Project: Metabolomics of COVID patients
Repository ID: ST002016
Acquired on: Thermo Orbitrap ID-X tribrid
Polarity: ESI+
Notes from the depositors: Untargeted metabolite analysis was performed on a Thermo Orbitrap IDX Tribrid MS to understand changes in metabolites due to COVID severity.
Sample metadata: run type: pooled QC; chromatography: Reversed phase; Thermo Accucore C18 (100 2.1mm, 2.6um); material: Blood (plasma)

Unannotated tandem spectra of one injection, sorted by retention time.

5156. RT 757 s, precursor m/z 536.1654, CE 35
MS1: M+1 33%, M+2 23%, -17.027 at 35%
m/z        intensity
73.0469    18
91.0575    11
104.1070   4
149.0448   40
167.0554   19
221.0844   8
223.0634   5
225.0427   6
239.0947   5
281.0512   57
283.0305   10
299.0618   100
341.0178   5
344.9760   23
359.0281   9
415.0363   20
503.1070   21
519.1383   7

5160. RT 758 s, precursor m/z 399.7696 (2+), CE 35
m/z        intensity
86.0964    18
111.0440   4
124.9996   7
163.0153   8
184.0730   6
197.0782   3
295.1947   9
313.2049   12
321.2098   100
322.2134   17
324.0004   4
339.2202   59
340.2235   9
353.2364   4
419.2554   7
478.3289   93
479.3320   18
504.3446   8

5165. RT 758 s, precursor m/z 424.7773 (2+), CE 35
m/z        intensity
124.9996   4
163.0154   8
173.5329   2
181.0829   3
343.1939   100
344.1974   12
345.2100   7
361.2047   4
365.1928   3
371.2251   23
372.2291   3
378.9985   3
393.0163   3
447.2865   4
478.3286   19
479.3301   3
506.3600   55
507.3636   13

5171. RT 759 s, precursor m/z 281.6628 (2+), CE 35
m/z        intensity
86.0967    42
104.1073   80
131.0018   27
138.5300   79
145.5376   61
152.5455   22
157.5379   68
164.5456   37
166.5431   100
173.5511   45
184.0736   99
209.9577   22
228.9791   26
240.0998   24
267.9631   28
281.6639   41
290.6691   39
341.2368   26

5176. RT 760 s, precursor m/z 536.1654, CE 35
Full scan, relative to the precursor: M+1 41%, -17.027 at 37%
m/z        intensity
73.0471    18
91.0577    11
149.0451   38
167.0558   18
221.0851   8
223.0643   6
225.0437   7
239.0954   5
265.0207   4
281.0521   51
283.0314   8
299.0626   100
326.9667   4
344.9771   21
359.0293   10
415.0378   18
503.1089   21
519.1404   6

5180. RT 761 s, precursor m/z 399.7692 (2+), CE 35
m/z        intensity
86.0964    18
124.9996   7
163.0151   8
184.0729   5
197.0773   4
295.1942   8
313.2044   12
319.1938   4
320.1973   5
321.2096   100
322.2129   14
339.2199   59
340.2233   7
353.2359   4
419.2553   9
478.3284   88
479.3319   19
504.3433   8

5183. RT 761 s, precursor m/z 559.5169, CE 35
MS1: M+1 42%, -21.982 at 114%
m/z        intensity
559.5168   100

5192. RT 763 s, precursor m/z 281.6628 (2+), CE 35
m/z        intensity
86.0965    26
104.1069   66
112.9910   34
120.5188   26
129.5242   69
131.0015   24
136.9309   18
138.5294   65
148.5319   97
157.5372   100
184.0730   76
191.9463   36
239.9677   22
267.9625   36
281.6631   63
290.6678   25
332.2377   18
341.2368   20

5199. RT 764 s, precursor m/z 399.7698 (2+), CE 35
m/z        intensity
86.0964    17
124.9996   8
163.0152   10
184.0726   5
197.0784   4
313.2047   9
321.2099   17
331.2152   6
339.2201   100
340.2235   14
353.2357   28
354.2396   6
357.2306   8
371.2456   4
419.2555   6
478.3287   90
479.3318   22
504.3445   8

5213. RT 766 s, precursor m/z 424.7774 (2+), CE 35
m/z        intensity
123.0417   4
124.9997   6
163.0155   7
173.5362   3
184.0728   3
302.0220   3
343.1939   100
344.1975   18
361.2042   5
371.2254   13
378.9992   3
424.7769   4
447.2859   5
478.3286   10
479.3316   3
506.3170   3
506.3598   64
507.3634   13

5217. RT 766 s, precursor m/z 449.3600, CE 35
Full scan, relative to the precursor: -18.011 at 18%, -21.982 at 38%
m/z        intensity
86.0963    3
109.1013   2
140.0990   1
175.0227   2
327.2161   2
356.7719   2
449.3595   100

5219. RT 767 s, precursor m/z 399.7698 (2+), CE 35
m/z        intensity
86.0965    16
123.0416   3
124.9997   6
163.0155   8
184.0731   4
313.2049   9
321.2101   19
331.2154   7
339.2202   100
340.2237   18
345.2316   3
353.2359   33
354.2397   5
357.2308   8
419.2552   7
478.3288   91
479.3321   20
504.3443   9

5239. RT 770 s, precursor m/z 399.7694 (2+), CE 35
m/z        intensity
86.0964    14
124.9997   6
163.0154   8
184.0731   4
313.2047   8
321.2097   17
331.2154   7
339.2200   100
340.2234   14
353.2357   27
354.2391   5
357.2303   8
371.2458   2
419.2550   8
478.3285   91
479.3317   18
504.3440   9
505.3470   2

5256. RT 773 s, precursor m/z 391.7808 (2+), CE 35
m/z        intensity
86.0965    8
149.0231   100
150.0263   8
294.9853   10
303.9911   13
313.2055   9
313.9753   7
317.9884   6
319.1943   25
323.2430   28
329.9899   8
336.9964   8
337.2047   12
341.2529   8
464.3141   11
464.3499   10
478.3291   30
479.3318   8

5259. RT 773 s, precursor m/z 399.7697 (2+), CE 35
m/z        intensity
86.0962    15
124.9994   8
163.0150   9
184.0727   4
313.2045   8
321.2097   18
331.2150   6
339.2200   100
340.2232   14
345.2309   3
353.2357   30
354.2391   4
357.2307   8
399.7690   3
419.2551   8
478.3289   91
479.3322   20
504.3445   8

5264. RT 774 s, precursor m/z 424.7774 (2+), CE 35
m/z        intensity
95.0855    2
123.0414   4
124.9996   5
155.0698   3
163.0152   6
282.6416   3
302.0214   2
343.1938   100
344.1972   17
361.2050   4
371.2249   6
378.9983   2
424.7778   4
447.2860   5
478.3293   9
506.3600   61
507.3639   14
526.3267   2

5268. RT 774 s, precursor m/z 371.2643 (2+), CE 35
m/z        intensity
91.0583    14
123.0423   11
180.9589   18
197.0784   30
198.9693   16
209.0803   13
215.0894   16
264.2705   15
267.0477   15
268.2661   21
285.0130   22
293.0268   14
337.0184   23
339.1861   14
355.0729   26
362.2628   45
362.7649   18
371.2681   100

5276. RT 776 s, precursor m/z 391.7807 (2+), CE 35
m/z        intensity
86.0965    9
109.1011   6
149.0230   100
149.5484   7
150.0265   9
167.0337   9
303.9916   10
313.2054   7
315.9909   9
319.1944   35
323.2429   28
324.9974   12
337.2048   13
341.2533   15
464.3132   14
478.3287   31
479.3319   11
488.2983   7

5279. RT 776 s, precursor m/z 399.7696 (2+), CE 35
m/z        intensity
86.0963    15
124.9994   7
163.0150   9
184.0727   4
313.2044   9
321.2096   16
331.2151   6
339.2199   100
340.2234   14
353.2356   28
354.2390   5
357.2303   6
371.2462   3
399.7693   3
419.2553   7
478.3286   91
479.3318   18
504.3444   8

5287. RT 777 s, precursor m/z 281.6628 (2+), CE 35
m/z        intensity
84.9600    21
104.1072   25
123.0805   20
138.5297   18
166.5430   26
184.0740   24
192.9114   25
209.9578   47
210.9224   39
220.9067   100
226.8941   30
234.9226   40
238.9174   41
240.9097   34
252.9335   37
254.9248   22
257.9776   21
267.9634   51

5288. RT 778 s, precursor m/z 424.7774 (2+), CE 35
m/z        intensity
95.0855    2
123.0416   2
124.9996   5
163.0152   6
181.0259   2
184.0729   2
341.2346   2
343.1938   100
344.1972   16
361.2038   3
371.2254   4
378.9984   2
424.7752   3
447.2863   5
478.3289   8
506.3598   59
507.3632   13
526.3294   2

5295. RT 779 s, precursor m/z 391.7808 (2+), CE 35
m/z        intensity
86.0964    14
149.0231   100
150.0264   9
167.0337   12
303.9919   8
312.9964   12
323.2432   10
324.9961   8
337.2048   40
338.9939   9
341.2536   32
342.2548   10
355.2687   12
464.3130   21
464.3477   8
478.3286   43
479.3317   12
488.3000   8

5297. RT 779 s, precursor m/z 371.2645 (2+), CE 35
m/z        intensity
86.0971    16
138.5303   10
162.9477   10
173.5365   10
180.9584   24
197.0782   25
198.9691   22
240.0328   13
264.2704   27
267.0476   20
268.2652   15
285.0117   23
337.0175   21
339.1845   19
355.0721   21
362.2615   53
362.7636   17
371.2665   100

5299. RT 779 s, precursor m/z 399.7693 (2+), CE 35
m/z        intensity
86.0962    15
124.9994   6
163.0151   8
184.0727   4
271.6490   3
313.2044   9
321.2097   16
331.2152   6
339.2200   100
340.2234   14
345.2307   3
353.2357   27
354.2390   4
357.2306   7
419.2552   7
478.3288   84
479.3322   18
504.3445   8

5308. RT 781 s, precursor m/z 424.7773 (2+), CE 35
m/z        intensity
124.9997   5
163.0155   6
173.5360   2
184.0730   3
282.6416   2
343.1939   100
344.1971   16
361.2045   4
371.2254   3
424.7776   5
447.2863   6
478.3286   8
479.3316   2
506.3598   61
507.3635   10

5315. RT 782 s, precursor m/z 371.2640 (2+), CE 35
m/z        intensity
86.0971    9
91.0582    12
104.1076   8
138.5305   13
197.0785   12
198.9691   21
215.0886   17
216.9804   18
258.0432   8
264.2703   22
267.0473   9
285.0120   23
311.0377   12
355.0280   17
355.0725   25
362.2616   41
362.7644   12
371.2668   100

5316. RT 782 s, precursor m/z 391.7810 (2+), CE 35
m/z        intensity
86.0964    17
124.9996   10
149.0230   100
294.9866   11
305.2317   10
308.9840   12
313.2049   16
315.9923   10
319.1943   65
323.2429   53
324.2458   12
329.9891   12
337.2045   25
341.2531   14
464.3132   34
478.3292   62
479.3316   10
488.2978   11

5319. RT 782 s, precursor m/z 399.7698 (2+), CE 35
m/z        intensity
86.0963    15
124.9995   7
163.0151   8
184.0729   3
313.2048   9
321.2098   19
331.2154   7
339.2202   100
340.2236   14
345.2308   3
353.2359   29
354.2394   5
357.2308   7
399.7694   3
419.2556   7
478.3291   88
479.3325   19
504.3449   8

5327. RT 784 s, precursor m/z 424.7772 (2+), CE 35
m/z        intensity
124.9997   5
163.0154   8
184.0730   3
343.1940   100
344.1974   15
361.2046   12
362.2093   2
371.2253   2
375.2204   5
424.7780   3
447.2866   4
478.3286   7
479.3299   3
506.3601   67
507.3635   14

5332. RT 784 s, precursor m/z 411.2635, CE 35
m/z        intensity
69.0698    3
71.0730    6
81.0699    3
86.0964    44
91.0542    3
95.0856    5
97.1013    3
124.9996   16
163.0152   16
181.0255   3
184.0731   7
193.0535   3
295.1958   4
313.2052   3
319.1943   4
343.1941   100
344.1974   33
361.2048   5

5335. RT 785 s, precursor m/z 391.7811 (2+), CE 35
m/z        intensity
86.0965    15
149.0232   100
150.0266   9
173.5342   12
266.9817   11
303.9917   16
319.1942   13
323.2432   12
331.2154   11
337.2052   43
338.9936   9
341.2535   32
351.2203   10
355.2704   11
359.2639   11
464.3138   29
478.3289   53
479.3331   11

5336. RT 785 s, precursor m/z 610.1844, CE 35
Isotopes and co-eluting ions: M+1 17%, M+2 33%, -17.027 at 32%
m/z        intensity
91.0575    20
149.0448   14
167.0555   7
221.0844   21
225.0429   3
239.0948   15
266.9992   3
268.9785   5
281.0515   12
285.0099   38
299.0619   25
344.9762   6
355.0696   100
371.1010   4
400.9845   6
415.0365   6
418.9949   8
610.1835   15

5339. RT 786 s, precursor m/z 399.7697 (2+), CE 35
m/z        intensity
86.0967    14
125.0000   6
163.0156   9
184.0736   3
313.2058   9
321.2108   18
322.2140   3
331.2162   7
339.2209   100
340.2244   15
353.2366   27
354.2402   4
357.2316   6
399.7697   3
419.2566   7
478.3297   92
479.3333   19
504.3455   9

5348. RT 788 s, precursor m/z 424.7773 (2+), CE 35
m/z        intensity
124.9997   5
163.0155   7
184.0732   3
282.6421   2
341.2361   3
343.1940   100
344.1974   17
361.2042   3
424.7776   4
447.2870   6
478.3293   4
506.3600   61
507.3635   13

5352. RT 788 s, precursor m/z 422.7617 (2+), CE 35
m/z        intensity
124.9995   5
163.0153   7
184.0727   2
313.2039   3
367.1940   100
368.1973   16
419.2555   6
478.3289   66
479.3322   11

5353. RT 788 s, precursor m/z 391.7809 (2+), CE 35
m/z        intensity
86.0965    15
149.0231   100
150.0265   13
163.0156   8
167.0339   8
294.9869   9
319.1943   44
323.2427   45
324.9968   16
327.9909   10
329.9895   14
336.9963   10
337.2050   20
338.9938   10
341.2535   19
464.3133   24
464.3480   9
478.3288   49

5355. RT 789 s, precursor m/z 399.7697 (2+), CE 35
m/z        intensity
86.0963    16
124.9994   7
163.0151   9
184.0729   4
313.2047   10
321.2098   18
322.2129   2
331.2154   6
339.2202   100
340.2236   13
353.2359   28
354.2394   4
357.2307   7
371.2468   3
419.2556   7
478.3292   93
479.3326   21
504.3450   8

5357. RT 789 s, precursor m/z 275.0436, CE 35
m/z        intensity
56.9649    17
60.0808    100
84.9598    53
84.9623    8
90.0008    9
90.1084    9
93.0598    8
98.9756    11
114.1229   9
139.0066   30
157.0170   30
165.0397   18
183.0499   40

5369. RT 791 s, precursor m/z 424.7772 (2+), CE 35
m/z        intensity
124.9997   4
163.0154   6
184.0731   3
282.6417   2
341.2358   2
343.1943   100
344.1976   17
361.2048   4
424.7774   3
447.2870   5
478.3291   4
506.3605   61
507.3640   13

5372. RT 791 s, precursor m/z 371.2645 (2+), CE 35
m/z        intensity
86.0972    17
91.0581    35
104.1077   13
129.5253   17
162.9478   17
180.9585   39
184.0742   11
197.0778   15
198.9691   33
240.0323   21
264.2704   31
285.0118   72
286.0123   29
355.0723   63
356.0728   42
362.2615   50
362.7631   35
371.2668   100

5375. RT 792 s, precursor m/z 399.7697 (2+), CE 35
m/z        intensity
86.0963    16
124.9995   7
163.0152   9
184.0729   3
313.2047   8
321.2101   17
327.2202   3
331.2154   6
339.2202   100
340.2236   16
345.2307   3
353.2360   31
354.2394   4
357.2308   6
419.2556   8
478.3292   92
479.3326   20
504.3449   9

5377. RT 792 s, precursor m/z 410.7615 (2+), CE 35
m/z        intensity
124.9997   6
163.0154   7
184.0730   4
282.6419   2
313.2047   3
343.1941   100
344.1974   30
345.2055   2
361.2043   3
412.3213   6
419.2556   5
420.2594   2
478.3290   59
479.3324   24
480.3348   3

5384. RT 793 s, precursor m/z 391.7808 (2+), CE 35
m/z        intensity
86.0967    11
149.0237   100
150.0267   11
173.5358   20
240.1003   11
266.9827   12
294.9866   10
313.2061   17
319.1956   42
322.9817   9
323.2437   29
324.2456   11
324.9972   12
338.9942   10
341.2547   19
464.3146   29
478.3307   50
479.3352   14

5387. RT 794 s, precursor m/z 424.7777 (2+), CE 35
m/z        intensity
124.9996   5
163.0153   7
184.0730   3
282.6415   2
341.2361   2
343.1940   100
344.1974   17
361.2047   12
371.1869   2
375.2205   5
424.7772   3
447.2868   5
478.3286   5
479.3317   2
506.3601   65
507.3636   15

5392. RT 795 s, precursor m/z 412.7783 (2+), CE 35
m/z        intensity
91.0542    28
124.9996   9
163.0152   9
300.1956   7
319.1943   100
320.1975   12
320.2581   43
321.2098   31
321.2610   11
337.2046   30
339.2203   20
341.2364   5
347.1867   10
478.3293   8
504.3446   26
505.3486   8
506.3603   67
507.3633   17

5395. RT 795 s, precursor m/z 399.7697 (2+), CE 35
m/z        intensity
86.0963    16
124.9995   8
163.0152   9
184.0727   4
313.2046   9
321.2098   19
331.2153   7
337.2044   4
339.2201   100
340.2235   15
353.2357   29
354.2392   5
357.2305   7
399.7697   3
419.2553   9
478.3289   93
479.3322   22
504.3446   10

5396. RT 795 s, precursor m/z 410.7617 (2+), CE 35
m/z        intensity
124.9996   6
163.0152   7
184.0729   3
343.1938   100
344.1971   29
345.2011   2
361.2039   3
410.7613   2
412.3205   6
419.2551   6
478.3286   60
479.3318   21
480.3345   3

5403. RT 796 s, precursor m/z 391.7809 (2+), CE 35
m/z        intensity
86.0965    11
123.0804   7
149.0231   100
150.0268   9
167.0339   13
173.5346   9
240.0996   7
303.9919   17
317.9888   7
323.2433   13
324.9975   9
337.2047   19
338.9939   13
341.2533   23
351.2205   9
464.3129   12
478.3291   38
479.3330   15

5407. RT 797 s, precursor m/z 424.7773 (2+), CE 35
m/z        intensity
124.9996   6
163.0154   7
181.0258   2
184.0730   3
341.2359   2
343.1940   100
344.1975   16
361.2047   13
375.2203   5
424.7776   3
447.2869   5
478.3290   4
506.3603   67
507.3636   14

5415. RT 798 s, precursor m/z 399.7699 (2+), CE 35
m/z        intensity
86.0964    15
124.9997   7
163.0154   10
184.0730   5
313.2048   8
321.2101   15
331.2154   6
337.2046   6
338.2084   4
339.2202   100
340.2237   17
353.2359   26
354.2395   4
357.2309   6
419.2556   6
478.3288   90
479.3322   21
504.3447   9

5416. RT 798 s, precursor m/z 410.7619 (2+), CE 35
m/z        intensity
124.9996   6
163.0154   7
184.0730   4
295.1945   2
313.2051   3
319.1942   2
343.1940   100
344.1974   30
345.2007   3
361.2043   3
412.3208   6
419.2552   5
478.3289   58
479.3323   23
480.3342   2

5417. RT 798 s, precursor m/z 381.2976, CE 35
m/z        intensity
63.8839    5
69.0699    5
95.0857    9
109.1014   7
123.0804   5
126.8685   5
181.0838   4
183.1720   4
193.0831   5
209.0782   13
223.0951   6
265.2717   12
269.9792   6
293.1729   7
318.9954   7
322.8747   4
381.2972   100

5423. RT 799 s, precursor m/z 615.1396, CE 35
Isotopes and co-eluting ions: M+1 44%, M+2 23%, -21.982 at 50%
m/z        intensity
91.0573    1
357.0671   1
358.0677   1
359.0652   1
600.1158   1
615.1391   100

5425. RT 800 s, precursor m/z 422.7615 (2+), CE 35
m/z        intensity
124.9996   5
163.0154   9
181.0257   3
184.0729   3
294.6419   2
313.2050   3
343.1939   9
367.1938   100
368.1971   30
369.2064   4
391.7803   2
419.2552   7
420.2585   2
478.3287   68
479.3319   25
480.3344   3
504.3440   6

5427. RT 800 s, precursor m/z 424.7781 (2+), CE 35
m/z        intensity
124.9997   5
163.0155   8
184.0730   2
282.6419   2
341.2357   2
343.1939   100
344.1972   16
361.2047   13
375.2203   6
424.7769   4
447.2864   5
478.3285   3
479.3328   2
506.3599   68
507.3633   15
526.3293   2

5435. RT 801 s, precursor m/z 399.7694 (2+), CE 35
m/z        intensity
86.0965    17
124.9997   6
163.0153   10
184.0732   4
313.2047   9
321.2098   16
331.2155   6
337.2050   8
338.2082   6
339.2201   100
340.2236   14
353.2359   29
354.2394   4
357.2308   7
419.2554   8
478.3287   92
479.3322   25
504.3447   8

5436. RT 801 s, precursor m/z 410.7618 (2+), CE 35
m/z        intensity
124.9997   5
163.0154   7
181.0258   2
184.0731   4
313.2052   3
319.1944   2
343.1940   100
344.1974   28
361.2047   4
410.7629   2
412.3210   5
419.2556   6
478.3290   59
479.3322   23
480.3349   3

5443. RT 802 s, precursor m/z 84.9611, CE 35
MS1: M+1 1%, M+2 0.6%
m/z        intensity
56.0496    6
56.9649    100
70.9805    24
84.9598    41

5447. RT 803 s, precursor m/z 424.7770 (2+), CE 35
m/z        intensity
124.9996   5
163.0152   7
184.0730   3
341.2358   3
343.1939   100
344.1973   16
361.2045   10
362.2081   2
375.2204   5
424.7770   4
447.2868   5
478.3285   3
506.3601   65
507.3637   14

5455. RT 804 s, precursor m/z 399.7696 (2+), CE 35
m/z        intensity
86.0965    19
124.9997   7
163.0154   11
184.0732   5
313.2048   10
319.1945   4
321.2100   17
331.2154   9
337.2050   12
338.2082   7
339.2202   98
340.2236   15
353.2358   30
357.2312   7
419.2556   7
478.3288   100
479.3320   30
504.3445   9

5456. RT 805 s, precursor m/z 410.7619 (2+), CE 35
m/z        intensity
124.9997   5
163.0155   7
184.0731   4
313.2052   3
319.1940   2
343.1941   100
344.1974   32
345.2007   2
361.2047   3
412.3208   5
419.2556   5
478.3290   63
479.3324   26
480.3348   2

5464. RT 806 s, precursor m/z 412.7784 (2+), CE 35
m/z        intensity
91.0543    22
124.9997   8
163.0155   8
300.1959   7
319.1945   100
320.1976   14
320.2585   30
321.2099   19
321.2617   10
323.2254   5
337.2050   32
339.2205   10
341.2358   5
347.1876   9
478.3291   8
504.3450   17
506.3606   72
507.3640   16

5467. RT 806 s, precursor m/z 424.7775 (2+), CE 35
m/z        intensity
124.9996   6
163.0153   7
184.0730   3
282.6416   2
343.1941   100
344.1974   16
361.2047   11
375.2206   5
424.7773   2
447.2870   6
478.3293   2
506.3603   64
507.3638   14

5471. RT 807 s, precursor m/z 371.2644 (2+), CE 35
m/z        intensity
86.0971    14
91.0580    11
104.1077   11
138.5305   15
145.5382   10
184.0743   10
198.9692   27
216.9802   29
230.9961   10
258.0429   17
264.2703   27
285.0121   9
356.0725   9
362.2618   37
362.7636   31
371.2668   100
387.2796   12
387.7826   9

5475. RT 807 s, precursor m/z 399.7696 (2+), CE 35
m/z        intensity
86.0966    22
124.9998   7
163.0156   11
313.2051   9
319.1944   9
320.1981   7
321.2101   17
331.2153   6
337.2050   21
338.2083   15
339.2203   99
340.2238   16
351.2204   8
353.2361   28
419.2554   8
478.3290   100
479.3324   38
504.3445   7

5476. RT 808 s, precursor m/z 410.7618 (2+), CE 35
m/z        intensity
124.9997   5
163.0154   6
184.0731   4
313.2049   2
319.1942   2
343.1941   100
344.1973   30
361.2048   5
412.3208   4
419.2557   5
478.3290   58
479.3323   21
480.3347   2

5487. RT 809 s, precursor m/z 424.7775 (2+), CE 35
m/z        intensity
124.9997   5
163.0154   7
184.0730   3
282.6418   2
341.2354   3
343.1939   100
344.1972   16
361.2045   13
375.2206   5
424.7762   4
447.2870   5
478.3289   3
479.3327   3
505.3475   2
506.3600   62
507.3635   14

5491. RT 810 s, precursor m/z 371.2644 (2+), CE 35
m/z        intensity
86.0971    17
93.0705    9
104.1077   15
138.5305   16
145.5384   8
184.0743   12
198.9691   31
212.9848   9
216.9801   33
230.9958   8
258.0430   16
264.2703   28
265.2739   8
362.2617   42
362.7631   22
371.2669   100
387.2805   15
387.7815   9

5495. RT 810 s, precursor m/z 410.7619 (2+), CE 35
m/z        intensity
124.9995   7
163.0151   8
181.0256   2
184.0729   3
343.1938   100
344.1971   31
345.2008   2
361.2045   11
362.2077   3
375.2202   5
412.3209   3
419.2554   5
478.3288   63
479.3320   26
480.3348   3

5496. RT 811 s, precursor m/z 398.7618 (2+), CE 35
m/z        intensity
86.0964    22
124.9997   9
163.0154   13
295.1945   9
313.2049   12
319.1942   38
320.1977   32
321.2097   88
322.2133   15
337.2048   15
338.2081   12
339.2202   50
400.3009   8
400.3937   10
419.2556   10
478.3289   100
479.3324   45
480.3346   9

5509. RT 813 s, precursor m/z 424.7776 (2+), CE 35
m/z        intensity
124.9995   5
163.0154   6
184.0729   3
282.6412   2
302.0210   2
343.1938   100
344.1971   19
361.2037   4
424.7764   4
447.2866   5
478.3292   2
505.3481   3
506.3599   62
507.3631   13

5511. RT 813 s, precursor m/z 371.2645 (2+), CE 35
m/z        intensity
86.0971    15
93.0706    8
104.1077   9
138.5307   13
180.9585   8
184.0745   10
198.9691   31
216.9801   26
230.9959   10
258.0431   10
264.2704   27
265.2737   8
362.2616   37
362.7633   27
363.2646   8
371.2668   100
387.2805   13
387.7823   10

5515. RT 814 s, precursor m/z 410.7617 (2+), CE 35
m/z        intensity
124.9998   5
163.0155   8
181.0260   2
184.0732   3
282.6419   2
313.2051   2
343.1943   100
344.1976   31
345.2012   2
361.2048   11
362.2083   3
375.2208   5
412.3211   3
419.2556   6
478.3291   65
479.3325   25
480.3351   3

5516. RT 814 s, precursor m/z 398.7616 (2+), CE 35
m/z        intensity
86.0964    19
124.9996   8
163.0153   12
184.0729   6
295.1942   5
313.2048   9
319.1942   100
320.1976   28
321.2096   30
337.2046   33
338.2083   9
339.2200   18
419.2555   8
478.3287   94
479.3320   27
480.3351   4
502.3292   3
504.3440   4
